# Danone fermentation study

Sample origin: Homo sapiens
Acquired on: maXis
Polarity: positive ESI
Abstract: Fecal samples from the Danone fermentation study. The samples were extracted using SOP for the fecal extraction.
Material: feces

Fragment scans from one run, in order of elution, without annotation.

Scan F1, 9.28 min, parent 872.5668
226.950  504 / 430.915  481 / 843.559  355 / 849.581  807 / 850.085  597 / 850.573  312 / 851.082  280 / 870.106  756 / 870.594  569 / 872.577  10000

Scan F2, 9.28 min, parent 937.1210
226.949  2664 / 362.932  1188 / 430.905  1338 / 634.873  1218 / 902.107  1138 / 902.624  9282 / 903.059  1018 / 903.127  10000 / 903.630  4521 / 904.133  2036

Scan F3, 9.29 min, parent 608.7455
81.029  857 / 117.092  1563 / 157.102  1112 / 186.123  1522 / 233.174  696 / 247.827  660 / 267.180  722 / 337.105  691 / 380.243  774 / 608.740  10000

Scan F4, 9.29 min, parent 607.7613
81.030  10000 / 186.123  9238 / 247.829  7163 / 371.243  4280 / 409.276  4067 / 447.290  4407 / 505.338  4026 / 563.379  4365 / 604.410  4492 / 605.421  5591

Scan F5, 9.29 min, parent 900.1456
226.948  4683 / 505.336  2922 / 563.378  2341 / 587.550  2285 / 679.456  2135 / 737.515  1967 / 795.545  2303 / 853.598  1760 / 892.142  2003 / 900.147  10000

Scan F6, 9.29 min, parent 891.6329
117.094  1357 / 175.133  1550 / 226.950  1619 / 447.288  1414 / 679.462  1414 / 887.603  9136 / 888.105  10000 / 888.608  7456 / 889.110  2007 / 889.612  1471

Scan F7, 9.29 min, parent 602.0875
90.977  4131 / 117.090  2986 / 226.954  4675 / 244.163  2338 / 248.166  2598 / 273.187  2338 / 302.210  2416 / 599.396  10000 / 599.732  7480 / 600.069  4910

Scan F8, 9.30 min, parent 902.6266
226.952  71 / 447.287  87 / 505.334  70 / 587.554  70 / 872.586  109 / 873.079  94 / 873.577  72 / 900.151  424 / 900.647  349 / 902.627  10000

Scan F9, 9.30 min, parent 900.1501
175.133  2506 / 226.954  2618 / 505.329  3856 / 563.378  3447 / 621.414  3026 / 679.460  5577 / 737.498  2391 / 795.552  2896 / 853.590  2700 / 900.148  10000

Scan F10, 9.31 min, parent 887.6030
117.089  532 / 215.147  753 / 244.164  741 / 737.497  871 / 795.550  554 / 864.603  888 / 865.102  1069 / 865.604  701 / 885.124  577 / 887.600  10000

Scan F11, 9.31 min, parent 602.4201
158.965  4172 / 175.134  3333 / 226.954  6016 / 389.246  3357 / 447.288  4172 / 599.068  3706 / 599.401  10000 / 599.734  7158 / 600.066  6807 / 600.404  3799

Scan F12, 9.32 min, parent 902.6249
389.253  70 / 447.291  93 / 505.330  96 / 621.425  110 / 872.581  130 / 873.083  105 / 873.579  76 / 900.147  426 / 900.651  442 / 902.626  10000

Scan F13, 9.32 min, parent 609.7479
99.082  78 / 215.146  62 / 244.167  74 / 247.832  74 / 267.180  106 / 305.873  76 / 389.248  67 / 505.339  63 / 563.378  74 / 609.750  10000

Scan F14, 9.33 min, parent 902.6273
226.954  82 / 447.292  82 / 505.336  73 / 737.504  76 / 872.580  113 / 873.587  81 / 899.619  81 / 900.148  460 / 900.647  457 / 902.626  10000

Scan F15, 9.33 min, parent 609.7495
81.031  72 / 228.818  69 / 247.830  94 / 267.180  91 / 389.253  98 / 409.272  86 / 447.293  107 / 505.337  69 / 563.386  88 / 609.749  10000

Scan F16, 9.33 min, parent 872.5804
87.045  182 / 203.127  178 / 226.951  441 / 362.926  150 / 849.581  652 / 850.075  812 / 850.575  398 / 870.106  704 / 870.599  942 / 872.578  10000

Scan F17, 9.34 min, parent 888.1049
117.092  778 / 175.130  677 / 244.167  1088 / 563.377  902 / 621.416  596 / 679.462  661 / 865.101  1357 / 865.617  584 / 886.588  1434 / 888.107  10000

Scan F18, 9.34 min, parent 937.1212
158.961  299 / 226.952  704 / 901.621  891 / 902.124  904 / 902.627  9258 / 903.128  10000 / 903.629  4534 / 904.129  1901 / 904.631  339 / 937.110  698

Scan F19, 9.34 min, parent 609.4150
117.091  81 / 186.125  104 / 215.146  75 / 247.829  59 / 267.178  74 / 302.206  58 / 447.295  59 / 467.308  66 / 505.335  80 / 609.416  10000

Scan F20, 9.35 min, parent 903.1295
505.339  72 / 563.379  82 / 872.575  86 / 873.082  98 / 873.582  69 / 900.146  337 / 900.654  373 / 901.153  219 / 901.622  619 / 903.129  10000

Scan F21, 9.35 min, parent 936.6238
226.952  1204 / 320.875  289 / 362.931  300 / 901.619  670 / 902.120  761 / 902.628  10000 / 903.130  9609 / 903.631  5591 / 904.132  2502 / 904.636  582

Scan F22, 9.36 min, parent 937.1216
226.950  1037 / 634.877  471 / 901.616  565 / 902.122  480 / 902.625  10000 / 903.127  9624 / 903.629  5283 / 904.130  2222 / 904.637  903 / 937.125  857

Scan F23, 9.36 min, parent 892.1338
175.131  1697 / 226.950  1151 / 273.188  1320 / 447.291  1439 / 621.423  1232 / 887.601  3269 / 888.102  10000 / 888.609  8926 / 889.111  3872 / 889.614  1427

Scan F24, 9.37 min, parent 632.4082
158.963  1289 / 226.952  3096 / 609.413  8057 / 609.747  10000 / 610.084  5190 / 610.414  3164 / 610.752  1603 / 628.761  967 / 629.095  1484 / 629.434  1077

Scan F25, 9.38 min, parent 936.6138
226.950  1722 / 430.913  526 / 901.597  490 / 902.621  10000 / 903.126  9165 / 903.626  5601 / 904.124  3013 / 904.630  676 / 932.144  1086 / 932.655  636

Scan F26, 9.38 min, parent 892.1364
175.134  1204 / 226.948  1228 / 302.209  1270 / 389.242  1263 / 737.497  1381 / 887.599  2285 / 888.103  10000 / 888.606  7954 / 889.099  3320 / 889.608  1804

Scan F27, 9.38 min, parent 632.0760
158.962  1515 / 226.950  3345 / 609.414  10000 / 609.748  7690 / 610.084  4941 / 610.419  1788 / 610.751  781 / 628.759  2563 / 629.096  2303 / 629.430  1521

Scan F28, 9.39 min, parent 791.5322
158.964  801 / 184.889  1236 / 216.923  885 / 226.952  1461 / 252.890  885 / 747.461  787 / 768.529  1138 / 787.521  899 / 788.044  1011 / 791.531  10000

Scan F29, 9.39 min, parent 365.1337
90.977  1201 / 149.022  128 / 158.934  116 / 158.966  1667 / 163.076  144 / 184.889  427 / 226.952  1149 / 320.865  108 / 363.249  367 / 365.135  10000

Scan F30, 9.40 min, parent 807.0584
158.963  928 / 163.002  670 / 226.951  2291 / 362.928  646 / 430.908  976 / 498.902  635 / 785.526  741 / 805.072  682 / 805.536  1516 / 807.061  10000

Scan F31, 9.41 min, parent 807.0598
158.967  1200 / 226.949  1416 / 780.894  562 / 782.868  724 / 783.523  703 / 802.886  659 / 803.578  616 / 804.586  649 / 805.530  2000 / 807.056  10000

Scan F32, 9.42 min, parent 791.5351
158.964  980 / 218.918  459 / 226.951  1062 / 252.875  459 / 768.544  1323 / 769.029  706 / 787.540  521 / 789.068  1247 / 789.560  1213 / 791.535  10000

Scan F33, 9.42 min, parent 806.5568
158.963  451 / 184.892  451 / 226.951  1886 / 362.935  656 / 430.914  785 / 498.901  486 / 782.862  557 / 802.544  404 / 804.586  422 / 806.559  10000

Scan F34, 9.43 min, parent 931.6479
226.953  731 / 901.609  1235 / 902.098  519 / 902.626  2307 / 903.128  1621 / 903.629  1196 / 928.604  346 / 929.166  741 / 929.660  287 / 931.645  10000

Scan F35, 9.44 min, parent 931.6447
226.951  1009 / 447.289  264 / 679.479  280 / 901.618  304 / 902.116  545 / 902.628  1041 / 903.136  1093 / 903.630  377 / 929.155  625 / 931.647  10000

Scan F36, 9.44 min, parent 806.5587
226.951  4158 / 362.928  583 / 430.910  707 / 441.832  396 / 498.898  699 / 684.972  435 / 783.192  1080 / 802.591  513 / 804.554  505 / 806.557  10000

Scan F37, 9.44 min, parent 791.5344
226.952  539 / 747.480  539 / 756.487  567 / 768.531  663 / 769.028  981 / 769.528  471 / 788.566  431 / 789.038  476 / 789.064  471 / 791.536  10000

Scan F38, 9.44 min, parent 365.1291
90.977  7606 / 91.984  790 / 158.964  7917 / 184.887  1316 / 226.895  909 / 226.950  10000 / 228.965  885 / 243.102  1435 / 252.885  1005 / 363.246  2368

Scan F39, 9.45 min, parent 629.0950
99.081  197 / 226.951  498 / 267.178  239 / 344.902  182 / 380.257  224 / 609.408  318 / 609.744  211 / 610.076  191 / 627.425  355 / 629.095  10000

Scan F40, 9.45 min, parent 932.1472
226.949  490 / 901.597  635 / 902.100  513 / 902.618  754 / 903.110  684 / 903.638  339 / 929.170  398 / 929.653  456 / 930.635  2289 / 932.147  10000

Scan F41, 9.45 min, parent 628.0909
117.092  580 / 158.964  1268 / 175.133  743 / 215.140  661 / 216.922  688 / 226.952  2590 / 294.938  688 / 438.294  761 / 621.423  634 / 628.088  10000

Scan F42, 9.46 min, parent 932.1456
226.953  446 / 901.600  486 / 902.095  448 / 902.615  259 / 903.122  287 / 929.161  524 / 929.672  573 / 930.167  326 / 930.637  1900 / 932.145  10000

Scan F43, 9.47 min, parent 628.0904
81.034  517 / 117.092  814 / 226.951  1433 / 244.162  511 / 247.831  458 / 389.256  969 / 438.293  505 / 503.325  476 / 564.390  547 / 628.088  10000

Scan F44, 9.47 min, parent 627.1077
158.964  4202 / 186.125  5708 / 226.950  10000 / 271.155  3425 / 302.213  3745 / 305.876  4978 / 389.245  4019 / 420.889  3516 / 505.333  3425 / 627.114  4155

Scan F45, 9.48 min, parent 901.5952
87.043  241 / 226.950  332 / 430.910  218 / 878.590  583 / 879.095  487 / 879.595  341 / 899.124  789 / 899.286  245 / 899.614  993 / 901.599  10000

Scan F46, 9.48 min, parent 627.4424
81.030  4160 / 186.125  4885 / 226.948  10000 / 247.827  4771 / 267.172  5190 / 438.280  3359 / 505.335  4314 / 563.378  3359 / 622.420  4084 / 625.403  4275

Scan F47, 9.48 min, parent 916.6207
99.081  484 / 117.092  579 / 158.963  566 / 226.951  1279 / 737.505  573 / 796.559  465 / 893.621  904 / 914.144  815 / 914.650  471 / 916.623  10000

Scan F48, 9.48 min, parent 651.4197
226.947  962 / 337.103  9668 / 338.106  1545 / 628.089  1060 / 628.431  1118 / 628.762  10000 / 629.092  7349 / 629.428  5112 / 629.763  2090 / 648.428  1438

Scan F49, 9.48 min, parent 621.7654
185.116  1439 / 247.833  1396 / 409.270  1594 / 447.291  1946 / 618.401  1523 / 618.747  10000 / 619.077  7163 / 619.366  5908 / 619.414  9268 / 619.755  2384

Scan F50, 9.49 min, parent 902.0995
226.952  526 / 362.923  217 / 878.594  558 / 879.098  710 / 879.603  459 / 899.126  604 / 899.268  237 / 899.623  949 / 900.126  530 / 902.101  10000

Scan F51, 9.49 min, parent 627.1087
81.032  6841 / 158.966  4775 / 186.125  5337 / 226.952  10000 / 247.828  8535 / 325.213  4211 / 438.286  4360 / 505.341  4700 / 563.375  5825 / 621.419  4888

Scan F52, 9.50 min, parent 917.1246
175.132  589 / 226.951  1080 / 302.207  795 / 621.425  635 / 893.622  1470 / 894.120  1366 / 913.648  486 / 914.671  606 / 915.610  1904 / 917.123  10000

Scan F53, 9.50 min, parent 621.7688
81.032  1186 / 175.135  1196 / 226.948  1648 / 447.291  1270 / 618.412  1678 / 618.746  10000 / 619.081  8281 / 619.411  6934 / 619.745  2771 / 620.075  1564

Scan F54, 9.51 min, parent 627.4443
81.032  7314 / 117.091  9663 / 186.123  10000 / 226.953  9360 / 267.175  5669 / 273.187  6846 / 389.252  5972 / 447.295  7183 / 505.334  8188 / 627.453  5605

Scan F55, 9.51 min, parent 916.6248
117.092  755 / 215.149  568 / 226.952  563 / 273.191  618 / 893.626  1140 / 894.113  811 / 895.129  659 / 914.144  978 / 914.646  695 / 916.619  10000

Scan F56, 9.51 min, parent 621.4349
81.032  1400 / 186.125  1085 / 226.955  1127 / 247.832  1434 / 267.177  1349 / 618.746  9565 / 619.083  10000 / 619.371  2263 / 619.412  6157 / 619.747  1571

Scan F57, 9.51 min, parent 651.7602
337.105  7310 / 338.111  1375 / 628.085  1020 / 628.423  1117 / 628.761  10000 / 629.096  8730 / 629.432  6147 / 629.763  2195 / 630.110  1046 / 648.445  1039

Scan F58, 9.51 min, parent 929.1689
117.092  2373 / 447.299  3503 / 505.337  4746 / 563.376  3037 / 622.429  2683 / 737.507  3948 / 853.582  3015 / 854.592  2661 / 901.606  2461 / 929.172  10000

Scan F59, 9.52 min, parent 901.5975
87.044  183 / 226.952  387 / 430.915  218 / 878.597  677 / 879.102  583 / 879.596  376 / 899.118  792 / 899.280  286 / 899.624  837 / 901.603  10000

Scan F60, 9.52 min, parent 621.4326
117.090  1898 / 186.123  1661 / 215.142  1465 / 302.207  1819 / 447.295  1711 / 618.748  10000 / 619.082  9912 / 619.368  4111 / 619.412  6558 / 619.745  2664
